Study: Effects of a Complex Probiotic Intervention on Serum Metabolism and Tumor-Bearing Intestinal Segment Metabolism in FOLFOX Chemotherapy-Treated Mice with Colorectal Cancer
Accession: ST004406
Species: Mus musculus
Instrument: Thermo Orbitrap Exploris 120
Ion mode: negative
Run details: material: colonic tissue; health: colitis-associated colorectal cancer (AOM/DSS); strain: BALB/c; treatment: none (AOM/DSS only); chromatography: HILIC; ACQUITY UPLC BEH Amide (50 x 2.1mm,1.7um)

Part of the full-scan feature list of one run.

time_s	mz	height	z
35	369.227	2.3e5	-
36	824.578	2.1e6	1
36	852.610	2.0e6	1
36	892.607	2.0e6	1
36	301.103	1.8e6	-
36	115.040	1.5e6	-
36	894.622	1.2e6	1
36	304.077	1.2e6	-
36	890.589	1.2e6	1
36	871.575	1.1e6	1
36	970.561	6.4e5	1
36	798.540	5.9e5	-
36	896.638	5.6e5	1
36	341.083	5.2e5	-
36	96.512	4.7e5	-
36	434.128	4.4e5	-
36	869.566	4.3e5	-
36	147.045	3.6e5	-
36	980.584	3.2e5	1
36	213.112	3.2e5	-
36	810.505	3.0e5	-
36	175.072	2.7e5	-
36	355.248	2.7e5	-
36	437.198	2.6e5	-
36	811.519	2.6e5	-
36	143.046	2.4e5	-
36	365.195	2.3e5	-
36	778.571	2.0e6	1
36	82.946	1.9e6	-
36	937.554	1.9e6	1
36	939.570	1.8e6	-
36	83.170	1.8e6	-
36	826.595	1.4e6	1
36	736.526	1.3e6	1
36	843.548	1.3e6	1
36	838.557	1.3e6	1
36	940.559	1.2e6	-
36	954.567	1.2e6	-
36	744.494	1.0e6	1
36	180.015	1.0e6	-
